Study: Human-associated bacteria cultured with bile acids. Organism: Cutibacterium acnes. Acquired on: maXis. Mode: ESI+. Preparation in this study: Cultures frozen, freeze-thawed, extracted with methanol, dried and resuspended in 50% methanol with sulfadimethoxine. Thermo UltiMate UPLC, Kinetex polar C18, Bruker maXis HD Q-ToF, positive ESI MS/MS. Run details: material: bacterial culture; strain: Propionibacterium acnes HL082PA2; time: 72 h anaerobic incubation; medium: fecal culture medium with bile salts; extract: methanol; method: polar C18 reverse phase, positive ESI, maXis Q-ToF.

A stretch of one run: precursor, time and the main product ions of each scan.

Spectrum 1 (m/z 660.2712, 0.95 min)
86.0968 4
97.0290 7
113.0210 3
115.0371 6
133.0491 7
152.0586 3
157.0539 3
164.1086 3
200.1285 22
211.0586 4
218.1369 11
228.1257 14
246.1335 100
247.1374 6
264.1461 6
378.1794 19
458.1744 3
642.2604 4

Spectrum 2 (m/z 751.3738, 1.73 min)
85.0252 11
112.0479 13
115.0858 19
116.0725 14
226.0843 12
226.1533 19
227.1356 12
244.1300 11
244.1678 53
245.1301 11
245.1696 14
301.1880 25
303.1927 10
380.1605 29
382.1612 12
437.1095 15
439.0132 13
462.4524 18
469.2144 13
469.2856 10
470.2780 18
473.6689 11
484.1784 10
491.9749 13
580.1376 10
588.6599 11
595.3516 10
618.3834 11
635.1970 14
636.3722 16
639.9728 14
645.0829 14
733.3499 11
742.9938 20
744.2467 12
751.3764 100

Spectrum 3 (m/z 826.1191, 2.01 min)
146.0569 5
188.0703 45
189.0759 5
205.0954 15
412.9499 3
414.9942 3
514.5954 3
540.0209 4
606.2856 4
606.5140 3
621.9625 5
622.0293 100
623.0292 15
824.3447 6

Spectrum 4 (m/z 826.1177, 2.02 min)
146.0589 4
188.0696 32
205.0970 13
280.1198 4
540.0103 4
622.0284 100
623.0300 9
624.0321 4

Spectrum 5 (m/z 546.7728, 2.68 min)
84.0809 14
104.0528 9
129.1011 13
146.0603 11
159.0920 18
183.1470 15
188.0700 100
189.0755 15
205.0965 30
206.0990 4
211.1430 12
215.1228 3
217.0837 5
240.1328 5
318.1805 7
345.1763 4
410.2045 3
415.2355 9
416.2426 4
446.2228 4
511.2509 4
529.2582 4

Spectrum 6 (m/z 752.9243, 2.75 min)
120.0829 35
167.0899 15
199.1094 21
215.1417 100
217.1234 22
226.1209 48
227.1030 30
285.1654 17
286.1370 25
316.1839 31
340.1615 31
344.1797 77
356.1527 17
357.1819 32
366.2387 16
417.2064 18
425.2516 27
445.1927 15
453.2409 22
468.2693 15
522.2667 23
522.7854 16
533.2211 17
565.3271 15
588.2780 16
618.3311 21
620.3406 24
625.3646 41
634.0709 15
635.3461 19
638.3500 25
639.3597 24
647.3503 15
653.3563 71
677.3160 16
751.2468 18

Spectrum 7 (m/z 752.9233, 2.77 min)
101.0721 14
120.0813 29
198.0934 12
200.1391 17
215.1380 100
216.1409 17
227.0999 15
249.1074 11
308.1967 24
315.1131 12
316.1847 17
340.1642 12
341.7106 11
342.1827 11
344.1824 74
357.1912 11
405.2122 15
425.2480 25
453.2485 34
471.2193 13
522.2590 14
537.2997 19
540.2742 12
588.3000 37
603.6453 11
607.5487 11
618.3071 11
620.3331 23
625.6549 11
635.3510 18
636.3130 12
638.3486 13
641.3345 23
653.3550 35
654.3647 17
750.3525 20

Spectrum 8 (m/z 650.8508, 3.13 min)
86.0952 5
120.0796 4
133.0606 7
136.0735 7
155.0796 5
173.1278 15
183.1477 5
201.1227 28
202.1256 4
211.1444 4
213.0860 13
230.1128 100
231.1164 11
235.1462 4
252.1361 6
255.1705 6
300.1917 21
337.2245 19
338.2254 4
365.2208 14
366.2251 4
399.1987 7
408.1993 5
435.2518 3
577.2965 3
594.3247 7
595.3343 5
609.3401 8
611.3453 4

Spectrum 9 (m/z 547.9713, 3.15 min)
86.0941 58
143.1177 100
147.1101 16
160.0918 14
169.1014 17
171.1121 21
186.1201 16
198.1269 29
212.1141 15
225.7979 14
226.1176 59
227.0850 15
227.1185 21
228.1319 20
244.0957 39
245.0927 14
278.1140 15
289.2012 30
304.1788 16
305.1613 26
312.1580 16
322.1873 43
345.2003 18
355.1619 74
358.1812 18
383.2865 17
384.2010 18
391.1629 17
401.2918 19
426.2301 32
435.2673 38
436.2141 15
436.2643 18
454.2235 94
455.2332 19
503.3743 15

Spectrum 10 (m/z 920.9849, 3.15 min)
86.0977 36
137.0748 17
145.0283 12
171.1148 11
201.1230 24
226.1180 28
226.1556 11
244.0890 13
300.1917 10
324.1554 16
333.1084 10
341.1583 21
358.1708 100
359.1767 27
401.2356 15
444.7235 12
511.7666 15
582.9943 12
640.3257 12
656.3494 21
658.3004 10
689.3635 17
695.6920 13
707.3746 14
737.3396 11
753.3449 11
770.3835 24
777.4250 11
824.7637 10
848.2902 12
861.4606 14
876.3524 12
894.4647 12
903.6479 10
915.9360 13
916.7048 13

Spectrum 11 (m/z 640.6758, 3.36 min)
119.0477 12
120.0805 10
129.1022 17
136.0738 100
147.0435 18
175.1084 9
181.0976 26
198.1309 7
213.0933 7
217.1313 8
231.1771 8
247.1093 8
258.1084 14
292.1270 32
309.6663 9
335.0605 9
349.1761 8
365.1455 10
406.1049 7
423.2324 7
451.1513 7
463.4852 10
484.2464 8
500.9473 8
508.0442 8
516.9269 9
555.1449 7
563.8325 8
571.3284 8
595.3162 9
596.2973 8
609.7878 9
617.9690 12
622.3291 8

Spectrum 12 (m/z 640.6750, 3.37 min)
86.0922 12
120.0801 11
136.0741 100
137.0810 12
147.0436 22
155.0927 12
169.1364 10
181.0960 29
226.8971 10
231.1707 21
240.0942 10
259.0832 12
275.0941 10
292.1251 12
293.2063 12
298.1288 10
394.1884 17
399.2265 11
419.1348 11
422.1804 10
444.2211 10
444.5454 11
450.7011 10
479.2340 11
493.1851 10
497.6727 12
519.2966 10
561.9399 10
580.7498 10
581.3228 10
590.2800 10
601.8000 12
609.9935 14
637.2394 9

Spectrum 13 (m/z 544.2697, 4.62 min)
110.0678 7
123.0801 5
213.0296 10
216.8699 7
238.8623 5
280.8649 6
296.8911 4
305.2534 13
318.9482 10
323.1424 4
342.9279 6
347.8916 8
368.7639 9
382.8092 6
394.8533 5
399.6944 9
408.9883 6
438.9672 6
474.6901 11
500.2987 10
505.1411 6
526.2585 6
540.3657 4
544.2706 100

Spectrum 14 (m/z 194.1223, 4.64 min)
91.9837 7
94.0636 4
107.0488 57
107.9279 4
108.0526 13
118.9562 3
130.8859 5
132.9717 7
135.0435 100
136.0456 11
148.0739 5
152.9496 6
157.9220 6
173.9550 6
174.9088 7
194.1202 5

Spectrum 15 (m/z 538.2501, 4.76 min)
138.0735 8
138.9058 8
157.0791 5
199.9745 5
226.9546 4
236.1294 4
268.8833 4
270.0208 4
309.2565 7
322.0952 4
334.9018 4
342.9974 8
370.8938 5
371.2701 6
377.1205 8
403.1607 4
454.0342 8
480.2170 8
502.2169 5
513.2779 7
520.2513 10
521.2370 11
522.2358 5
536.2186 5
538.2513 100

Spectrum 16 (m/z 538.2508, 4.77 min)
108.9889 5
128.9478 6
184.0760 10
186.9124 5
228.9273 8
236.1894 9
262.9214 5
264.8851 6
268.9065 5
274.1285 4
288.9214 8
296.2331 9
302.1066 5
314.9796 6
336.9992 9
343.8993 5
345.2221 7
370.9032 6
390.8679 9
404.8328 7
477.2180 6
501.2124 6
502.2222 13
520.2349 22
521.2387 11
522.2261 5
538.2531 100

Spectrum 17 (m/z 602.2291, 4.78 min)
90.9747 10
110.0712 8
117.9949 8
177.0451 6
262.9228 5
272.9736 6
282.1831 6
310.8542 8
320.8690 9
323.9743 9
327.0593 7
388.8817 9
395.0986 6
401.2905 10
414.9634 8
424.1233 9
446.9763 8
448.9827 9
454.1421 10
456.7329 12
465.2860 8
509.2502 13
518.8922 8
527.7372 8
538.2491 5
539.2552 8
542.7469 9
544.2692 100
545.2295 6
545.2769 25
546.2803 26
560.2335 8
561.2572 8
562.8890 8
579.2442 7
599.2112 9

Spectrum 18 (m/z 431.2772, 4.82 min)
80.9533 5
86.0954 7
90.9787 6
99.9906 8
137.0050 6
161.0131 6
162.9098 4
169.1608 4
185.1630 5
199.1493 5
204.9998 7
207.9985 7
226.9492 5
230.1165 7
235.0108 6
240.9132 5
255.9600 4
264.9113 3
273.1903 5
283.1257 5
284.1710 6
284.9948 5
297.0658 4
300.9605 6
329.0709 5
348.7003 4
367.0199 4
371.1587 6
399.7361 8
416.2741 6
431.2764 100

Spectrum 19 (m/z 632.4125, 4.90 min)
355.2633 100
356.2654 29
357.2658 4
373.2739 26
374.2773 4
431.2756 24
432.2810 7
447.2433 14
448.2416 4
449.2892 4
465.2515 27
466.2555 8
483.2641 5

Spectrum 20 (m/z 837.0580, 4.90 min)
373.2731 4
431.2767 100
432.2802 21
449.2865 7

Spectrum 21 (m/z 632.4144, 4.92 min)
159.1213 4
245.1531 3
299.2080 4
337.2489 5
338.2563 5
355.2626 100
356.2651 30
357.2669 8
373.2787 16
374.2783 4
419.2567 3
431.2752 37
432.2981 7
440.8294 3
447.2422 22
448.2476 4
449.2852 3
465.2536 33
466.2606 11
484.2482 3

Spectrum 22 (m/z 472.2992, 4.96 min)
159.1156 9
161.1321 8
185.1419 9
198.9781 9
199.1491 10
209.1558 8
235.1721 8
268.1259 8
268.9248 11
268.9693 9
310.8791 8
327.6947 8
329.1125 12
338.2520 11
349.0151 10
355.2700 51
361.8171 14
369.1716 11
377.2372 9
411.2189 11
431.0912 14
431.2746 100
432.2856 49
435.2567 13
437.2372 9
439.9685 9
447.2446 22
448.2549 9
449.2695 9
450.2865 8
453.2519 26
454.1736 8
455.2997 9
465.2556 38
467.2539 8
472.3057 60

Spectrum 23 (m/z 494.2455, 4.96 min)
82.9441 22
140.0693 9
146.1052 8
169.1048 12
218.9227 7
253.1839 11
256.1688 12
268.1066 8
315.1489 7
357.1717 7
366.8832 8
377.2378 10
380.0601 8
405.8294 7
411.2178 37
417.2455 8
429.2282 23
430.2296 12
438.2130 10
438.7318 6
443.2426 7
445.1981 6
447.2393 63
448.2420 20
449.2398 7
453.2577 25
454.1999 8
455.2771 22
456.2440 10
457.2507 13
465.2531 100
466.2563 12
471.2874 7
474.1964 8
483.2582 24
484.2649 15

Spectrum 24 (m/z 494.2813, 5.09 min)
76.9322 9
82.9450 9
128.9443 6
135.1128 8
195.0065 6
201.0892 11
220.9364 6
238.0197 8
254.9650 8
258.1042 4
269.0731 12
298.9755 6
303.1507 4
308.8675 8
333.2322 8
337.1609 4
393.2021 10
429.2414 6
438.2587 7
447.2369 5
449.2602 5
453.2427 15
460.8716 7
465.2495 15
476.1831 5
476.2843 12
483.2649 6
484.2730 7
492.2927 6
494.2831 100

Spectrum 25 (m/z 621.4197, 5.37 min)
123.9972 15
174.0274 8
181.1354 8
182.9725 7
183.9572 9
200.9554 7
230.9374 8
230.9804 7
248.9743 7
269.9398 8
289.9427 8
290.9296 10
301.0031 7
331.9590 9
345.8892 8
351.9655 8
351.9865 10
352.0187 7
352.8970 7
371.0085 11
393.9619 14
413.9746 21
415.8045 8
415.9684 9
444.8068 9
453.2946 8
455.9905 30
475.9927 12
477.9904 47
478.9897 13
494.0085 9
538.1307 7
540.0031 100
558.0133 23
602.0287 14
621.4221 40

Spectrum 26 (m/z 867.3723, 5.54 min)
437.1924 6
453.1668 100
454.1696 26
455.1664 15

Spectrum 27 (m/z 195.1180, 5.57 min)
107.0511 22
108.0502 13
115.0264 9
128.0287 7
135.0434 100
135.0897 9
136.0444 9
149.9606 9
157.0211 11

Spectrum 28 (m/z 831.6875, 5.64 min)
80.9465 9
90.0724 8
104.1062 7
120.0823 8
156.9137 10
177.0517 11
184.0728 100
185.0746 7
214.0436 8
226.1221 8
257.0850 10
303.9978 9
304.9142 10
334.8589 11
336.9309 8
356.9533 9
367.8836 8
374.8312 8
385.8511 8
395.9104 11
396.3138 8
434.8656 8
558.3444 9
561.1912 10
582.2521 11
590.3551 8
621.3041 8
622.9262 10
628.7036 8
654.4790 9
672.4254 9
725.0981 9
725.9109 8
768.4182 9
769.0550 8
829.0265 8

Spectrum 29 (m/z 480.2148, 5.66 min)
139.0871 10
157.8967 9
180.1497 9
184.0773 10
220.9124 6
262.9255 9
270.9552 11
302.1337 10
329.0077 6
330.1443 7
343.1291 8
349.1525 7
353.2008 9
367.4223 6
391.1796 12
397.8752 6
404.1659 9
407.1917 6
417.2326 10
421.1791 11
435.2464 100
436.2440 26
437.2425 10
443.2359 11
453.2654 7
454.2508 7
466.1893 6

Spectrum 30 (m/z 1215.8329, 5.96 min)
431.2588 5
437.2661 31
438.2686 3
823.5387 100
824.5417 47
825.5480 17
826.5407 5
829.5554 51
830.5595 11

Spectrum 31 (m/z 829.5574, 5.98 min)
184.0737 27
415.2835 11
437.1429 4
437.1969 47
437.2631 100
438.1990 10
438.2664 36
439.1978 5
439.2708 4
757.5073 5
827.5449 6
829.5573 21

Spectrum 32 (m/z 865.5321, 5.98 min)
80.9481 10
82.9428 5
279.2343 3
415.2815 5
437.2649 23
438.2632 6
473.2386 100
474.2421 38
475.2387 23
476.2419 17
642.3409 3
824.5532 4

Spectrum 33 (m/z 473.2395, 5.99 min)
80.9483 54
105.0673 13
135.0797 9
137.0771 14
180.1363 7
185.1015 9
201.1293 9
215.0728 14
248.9385 10
251.0463 19
264.2656 8
307.2468 6
341.8592 11
355.2606 9
357.2776 9
395.2185 18
412.2271 6
413.2441 18
414.2509 11
415.2805 100
416.2895 22
417.3331 8
424.5116 7
430.2312 8
431.2454 31
433.2832 16
434.2908 7
437.2610 62
438.2833 7
439.2596 9
449.2554 29
450.2586 6
455.2254 9
455.2726 7
456.2787 10
467.2713 33

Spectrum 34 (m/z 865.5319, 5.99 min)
140.0697 3
204.0862 5
357.2748 6
397.1920 3
415.2998 4
416.2869 3
437.2637 24
438.2671 9
473.2424 100
474.2433 14
475.2372 33
476.2381 11
804.2205 3
823.5516 3
829.5729 4

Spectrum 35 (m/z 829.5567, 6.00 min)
184.0724 45
185.0797 5
415.2806 8
437.1919 16
437.2632 100
438.1908 4
438.2688 25
439.2637 5
652.6105 3
757.5155 3
827.5163 3

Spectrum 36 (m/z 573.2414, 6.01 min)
107.0843 6
184.0697 7
217.1242 5
226.1136 9
409.2776 4
415.2700 6
419.2489 7
422.2691 8
433.2838 5
437.2655 100
438.2730 17
440.2761 6
449.2644 4
490.2046 5
505.2459 16
506.2709 5
509.2149 6
529.2185 5
555.1877 6
570.3094 11

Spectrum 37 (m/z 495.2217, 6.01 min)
107.9665 6
120.9870 7
142.9804 4
158.1067 7
162.1313 4
179.0664 4
224.9760 5
229.1976 4
239.1803 4
244.1499 4
293.0265 7
299.1027 4
328.1096 5
384.1784 8
414.1949 4
414.2490 7
432.2584 3
433.2732 4
435.2390 6
436.2635 5
437.2648 100
438.2788 7
439.2628 12
450.2576 3
459.3509 5
474.7100 5
491.2301 4
495.2270 7

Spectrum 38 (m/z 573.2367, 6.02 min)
194.9386 8
206.9075 6
261.1371 9
307.7950 5
414.2654 6
415.2587 5
415.2822 6
416.2451 7
433.2853 4
436.2014 5
437.1824 6
437.2657 100
438.2715 15
439.2699 6
440.2722 4
451.0586 5
455.2723 5
467.2711 7
470.2082 8
492.2092 7
503.8492 5
505.2447 14
506.2501 15
507.2134 5
512.1291 7
521.2424 7
525.2309 5
531.1624 6
568.2034 9
571.3013 4

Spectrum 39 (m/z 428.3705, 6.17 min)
91.9815 9
102.0367 8
121.1018 11
128.9518 5
156.9498 7
160.9653 7
161.0236 11
175.0346 9
178.8957 6
203.0592 7
226.9566 7
246.9303 8
290.9244 8
309.2780 100
310.2820 48
311.2896 9
344.9819 5
345.1735 5
365.2692 5
366.2943 6
395.2819 8

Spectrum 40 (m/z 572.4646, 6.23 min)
86.0958 10
90.9742 7
128.9521 11
140.9594 9
174.9540 8
176.0920 10
186.9136 12
200.9525 9
201.9552 11
242.9242 12
243.0396 11
253.9099 7
260.1609 9
300.7925 6
358.8519 11
360.3140 9
363.6960 13
371.1495 10
378.8620 10
415.2735 6
437.1949 9
437.2555 30
438.2630 10
439.1933 11
440.1696 7
448.8513 11
479.0259 14
512.1312 7
531.2927 8
572.4696 100
